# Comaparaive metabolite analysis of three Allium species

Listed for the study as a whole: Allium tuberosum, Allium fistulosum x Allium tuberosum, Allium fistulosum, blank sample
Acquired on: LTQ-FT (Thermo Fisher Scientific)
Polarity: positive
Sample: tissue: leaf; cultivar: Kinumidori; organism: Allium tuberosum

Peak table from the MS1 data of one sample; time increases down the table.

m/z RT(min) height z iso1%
237.043 36.75 1.7e5 - -
253.086 36.78 6.9e6 1 1
254.090 36.78 1.0e6 1 4
861.358 36.78 1.7e5 - -
266.232 36.78 1.6e5 - -
249.206 36.89 2.0e5 1 18
235.181 36.99 3.7e5 - -
810.917 37.01 5.4e5 - -
316.285 37.04 1.9e5 1 23
237.043 37.06 5.3e5 1 12
518.324 37.09 2.5e5 1 22
237.044 37.12 4.9e5 1 13
235.180 37.20 4.2e5 - -
235.181 37.32 3.9e5 1 14
617.420 37.34 1.3e5 1 52
315.093 37.43 4.9e5 - -
235.180 37.50 4.2e5 1 16
235.180 37.88 4.2e5 - -
235.181 37.97 4.4e5 1 16
315.093 38.15 5.7e5 - -
330.300 38.17 2.3e5 1 24
235.181 38.35 4.4e5 - -
235.180 38.48 4.4e5 - -
599.410 38.65 1.2e6 1 37
235.181 38.67 4.3e5 - -
315.093 38.76 5.8e5 - -
344.316 38.84 1.6e5 1 28
235.181 38.86 4.4e5 - -
235.181 39.08 4.6e5 - -
315.094 39.11 6.0e5 - -
615.405 39.11 1.9e5 1 41
478.293 39.13 2.1e5 1 25
520.340 39.37 2.4e5 1 30
235.181 39.43 4.4e5 1 17
235.180 39.50 4.5e5 - -
315.093 39.72 6.2e5 - -
235.181 39.75 4.6e5 1 13
316.093 39.85 1.4e5 - -
235.181 39.97 4.7e5 1 14
520.340 40.00 1.3e5 1 36
315.093 40.10 6.8e5 - -
1102.822 40.20 1.6e5 1 22
235.181 40.34 4.8e5 - -
315.094 40.73 7.0e5 - -
463.131 40.73 2.2e5 1 34
415.212 40.80 3.4e5 1 37
1023.489 40.80 2.7e5 1 54
235.181 40.88 5.6e5 1 15
515.322 40.92 5.9e5 1 24
497.312 40.92 4.5e5 1 22
532.349 40.92 1.5e5 1 29
609.272 41.01 2.0e5 1 27
315.094 41.10 7.3e5 - -
463.131 41.14 2.5e5 - -
315.093 41.17 7.4e5 - -
315.094 41.24 6.6e5 - -
609.292 41.30 1.3e5 - -
599.410 41.46 1.8e6 1 38
599.401 41.46 3.6e5 - -
515.322 41.55 1.5e5 1 27
235.181 41.57 4.7e5 1 16
235.181 41.67 5.4e5 - -
1056.344 41.67 1.5e5 1 39
1056.594 41.73 1.7e5 - -
496.340 41.79 1.2e5 1 53
235.181 41.95 5.5e5 1 14
609.272 41.95 2.1e5 1 29
1056.845 41.95 1.5e5 - -
315.093 41.99 7.9e5 1 21
463.131 41.99 2.9e5 - -
315.094 42.25 7.5e5 - -
463.131 42.25 2.8e5 - -
599.411 42.32 2.9e5 1 35
235.181 42.54 4.8e5 1 18
583.415 42.91 4.6e6 1 46
389.112 42.91 3.6e5 - -
584.410 42.91 2.5e5 - -
584.429 42.91 1.7e5 1 18
235.181 43.03 6.3e5 1 15
235.181 43.08 5.1e5 1 18
463.131 43.18 3.1e5 - -
235.181 43.29 6.4e5 - -
390.112 43.29 1.2e5 - -
540.948 43.35 1.2e5 - -
1137.342 43.43 2.3e5 3 111
1241.540 43.46 1.5e5 1 82
621.272 43.49 6.1e5 - -
235.181 43.52 6.6e5 1 13
463.131 43.52 3.5e5 - -
1137.008 43.52 1.3e5 - -
540.613 43.66 1.2e5 - -
622.275 43.72 2.0e5 - -
235.181 43.75 5.4e5 - -
390.112 43.80 1.3e5 - -
390.112 43.92 1.3e5 - -
463.131 43.94 3.6e5 - -
235.181 44.31 6.6e5 1 13
235.181 44.52 6.2e5 - -
390.112 44.52 1.3e5 - -
390.112 44.82 1.3e5 - -
464.131 44.92 1.1e5 - -
235.181 44.98 6.3e5 - -
380.033 45.13 2.6e5 - -
379.039 45.16 1.3e5 - -
235.181 45.31 7.4e5 1 14
389.112 45.31 4.6e5 - -
601.427 45.43 3.1e5 1 42
583.417 45.43 1.3e5 1 44
379.039 45.46 1.2e5 - -
235.181 45.74 7.8e5 - -
965.055 45.80 1.2e5 - -
376.038 45.86 8.4e5 - -
390.112 45.86 1.6e5 - -
235.181 45.95 7.2e5 - -
380.033 45.95 2.9e5 - -
615.491 45.95 1.4e5 - -
777.546 45.98 1.6e5 - -
235.181 46.01 7.6e5 - -
376.039 46.04 9.0e5 - -
378.035 46.04 7.4e5 1 19
389.112 46.04 5.3e5 - -
954.619 46.04 3.0e5 1 53
613.495 46.07 1.6e5 - -
937.569 46.07 1.2e5 - -
613.484 46.10 1.7e6 1 43
775.539 46.10 1.3e6 - -
937.593 46.10 8.9e5 1 53
613.474 46.13 3.0e5 - -
380.033 46.13 2.9e5 1 20
235.181 46.16 7.2e5 1 14
654.512 46.16 1.2e5 - -
776.542 46.20 6.3e5 - -
758.572 46.20 2.2e5 - -
775.522 46.20 1.6e5 - -
614.477 46.23 1.2e5 1 24
379.039 46.38 1.3e5 1 10
236.184 46.38 1.2e5 - -
389.112 46.44 5.0e5 1 29
235.181 46.53 7.8e5 - -
853.498 46.53 1.7e5 1 49
235.181 46.68 7.5e5 1 17
390.113 46.68 1.3e5 - -
601.428 46.71 1.8e5 1 44
583.417 46.71 1.3e5 1 47
379.039 46.71 1.2e5 1 13
376.039 46.87 8.1e5 - -
235.181 46.87 7.6e5 - -
376.039 47.02 8.2e5 - -
235.181 47.02 7.8e5 - -
235.181 47.07 7.9e5 - -
380.033 47.07 2.6e5 - -
236.185 47.23 1.2e5 - -
376.039 47.52 8.4e5 - -
235.181 47.52 8.4e5 - -
380.033 47.52 2.5e5 - -
235.181 47.57 8.4e5 - -
235.181 47.69 7.3e5 - -
379.039 47.84 1.2e5 - -
236.185 47.92 1.2e5 1 13
380.033 47.94 2.6e5 - -
601.427 47.99 4.3e5 1 43
235.181 48.04 8.5e5 - -
537.151 48.04 2.2e5 - -
783.560 48.04 1.3e5 - -
235.181 48.14 8.1e5 1 14
376.039 48.14 7.9e5 - -
235.181 48.21 7.8e5 - -
235.181 48.31 8.1e5 1 15
235.181 48.44 8.5e5 - -
380.033 48.44 2.6e5 - -
782.556 48.49 2.2e5 - -
464.131 48.49 1.5e5 - -
782.572 48.52 1.7e6 1 49
236.184 48.52 1.2e5 - -
235.181 48.64 9.0e5 - -
376.039 48.64 8.2e5 - -
782.542 48.64 1.2e5 - -
379.040 48.67 1.1e5 - -
380.033 48.69 2.5e5 - -
376.039 48.72 7.7e5 - -
463.132 48.74 5.1e5 - -
236.184 48.81 1.2e5 - -
716.526 48.84 2.0e5 - -
235.181 48.99 8.3e5 - -
235.181 49.13 8.7e5 1 14
376.039 49.13 8.1e5 - -
379.039 49.13 1.3e5 1 12
235.181 49.18 8.3e5 1 15
380.034 49.18 2.6e5 1 17
660.426 49.23 1.4e5 1 33
236.184 49.33 1.3e5 - -
376.039 49.35 8.2e5 - -
235.181 49.38 8.8e5 1 11
379.039 49.40 1.3e5 - -
756.558 49.47 7.3e5 1 44
380.033 49.57 2.6e5 1 16
1140.664 49.57 2.3e5 - -
617.423 49.57 1.3e5 1 43
376.039 49.59 8.2e5 - -
601.427 49.59 4.9e5 1 38
599.412 49.67 2.4e5 1 41
235.181 49.79 8.5e5 1 15
376.039 49.79 8.0e5 - -
235.181 49.91 8.5e5 1 11
235.181 50.01 8.5e5 - -
380.033 50.01 2.5e5 1 17
379.039 50.01 1.3e5 - -
380.034 50.11 2.3e5 - -
235.181 50.16 8.7e5 - -
376.039 50.16 8.0e5 - -
235.181 50.31 8.6e5 1 15
601.428 50.34 1.7e5 1 37
619.439 50.34 1.5e5 1 41
235.181 50.46 8.5e5 - -
376.039 50.46 8.1e5 1 2
379.039 50.49 1.2e5 - -
235.181 50.59 8.4e5 - -
235.181 50.64 9.2e5 - -
380.033 50.64 2.6e5 - -
236.184 50.76 1.2e5 - -
376.039 50.82 8.7e5 - -
379.040 50.82 1.2e5 - -
235.181 50.84 9.3e5 1 13
236.184 50.84 1.3e5 - -
1139.661 50.87 3.3e5 - -
380.033 50.87 2.7e5 - -
235.181 50.94 9.1e5 1 14
376.039 51.06 8.5e5 - -
727.486 51.06 1.1e5 1 22
691.445 51.08 3.6e5 1 43
379.041 51.08 1.2e5 - -
673.435 51.11 1.3e5 1 45
726.483 51.14 2.3e5 - -
236.184 51.17 1.2e5 - -
619.439 51.25 3.8e5 1 39
235.181 51.28 9.2e5 1 15
617.423 51.28 1.8e5 1 27
379.039 51.28 1.3e5 - -
758.573 51.55 3.4e5 - -
235.181 51.60 8.8e5 1 15
235.181 51.66 9.6e5 1 14
376.039 51.66 8.1e5 - -
759.576 51.73 1.3e5 - -
609.281 51.79 1.5e6 - -
235.181 51.79 9.0e5 1 13
609.272 51.82 2.7e5 - -
609.294 51.82 1.4e5 - -
235.181 51.84 8.9e5 1 15
380.033 51.84 2.6e5 1 18
610.285 51.87 4.8e5 - -
379.040 51.92 1.2e5 - -
554.178 51.95 2.1e5 - -
235.181 51.98 9.1e5 - -
380.033 52.00 2.3e5 - -
702.217 52.06 2.0e5 - -
380.034 52.14 2.0e5 - -
236.184 52.22 1.4e5 - -
235.181 52.32 9.2e5 1 14
1123.687 52.32 4.5e5 1 68
376.039 52.35 8.1e5 - -
235.181 52.38 8.6e5 1 15
380.033 52.57 2.3e5 1 18
379.040 52.60 1.1e5 - -
617.423 52.73 1.7e5 1 41
235.181 52.76 9.1e5 1 14
1215.572 52.81 2.4e5 1 79
376.039 52.84 6.2e5 - -
235.181 52.86 8.4e5 - -
608.286 52.96 3.7e5 - -
607.292 52.99 8.1e6 1 32
608.308 52.99 3.0e5 1 15
1213.588 53.02 5.2e5 1 88
607.303 53.02 3.5e5 - -
378.036 53.12 5.1e5 - -
235.181 53.17 7.9e5 1 14
583.417 53.29 2.7e5 1 39
599.411 53.34 4.0e6 1 44
599.402 53.34 6.7e5 1 39
601.427 53.34 3.0e5 1 41
378.036 53.48 5.3e5 1 19
609.272 53.48 1.4e5 - -
235.181 53.56 8.4e5 1 2
380.034 53.56 1.9e5 - -
236.184 53.58 1.2e5 - -
600.404 53.65 3.1e5 1 33
615.408 53.68 1.9e5 1 39
602.432 53.70 1.3e5 1 20
599.411 53.73 6.7e6 1 44
599.402 53.73 8.7e5 1 37
235.181 53.83 7.4e5 1 14
617.424 53.88 3.9e5 1 42
235.181 53.98 8.5e5 - -
376.039 53.98 6.7e5 - -
378.036 53.98 5.5e5 1 17
235.181 54.14 8.7e5 1 2
236.184 54.14 1.3e5 1 11
235.181 54.24 8.6e5 1 2
376.039 54.24 7.0e5 - -
1123.687 54.24 4.5e5 1 65
380.033 54.24 2.0e5 - -
282.280 54.24 1.4e5 1 19
235.181 54.41 8.6e5 - -
236.184 54.49 1.3e5 - -
380.033 54.54 1.9e5 - -
235.181 54.57 8.3e5 - -
615.407 54.57 1.8e5 1 36
629.197 54.74 1.1e5 1 21
235.181 54.77 9.3e5 1 13
380.033 54.77 1.9e5 - -
628.198 54.91 2.9e5 - -
758.573 54.91 2.9e5 1 41
642.214 54.91 1.6e5 1 33
1139.663 54.96 3.2e5 1 62
376.039 55.07 1.3e6 1 14
609.272 55.07 5.4e5 1 29
380.033 55.07 4.3e5 1 17
540.614 55.07 4.2e5 3 90
810.402 55.07 2.8e5 2 76
611.289 55.07 1.7e5 - -
235.181 55.10 8.7e5 - -
376.034 55.10 1.7e5 - -
810.375 55.12 1.2e5 2 78
380.034 55.15 2.5e5 - -
309.998 55.20 4.7e5 - -
235.181 55.24 5.8e5 - -
308.001 55.27 6.7e5 1 13
311.995 55.29 2.4e5 1 12
311.995 55.54 2.4e5 - -
308.001 55.63 7.1e5 - -
235.181 55.73 3.6e5 - -
309.998 55.80 6.1e5 - -
308.002 56.02 6.1e5 - -
308.001 56.07 7.9e5 - -
309.998 56.07 7.9e5 1 12
235.181 56.14 4.4e5 - -
308.002 56.24 5.6e5 - -
235.181 56.41 3.3e5 - -
308.002 56.46 5.3e5 - -
235.181 56.56 4.1e5 1 10
309.998 56.61 6.9e5 1 13
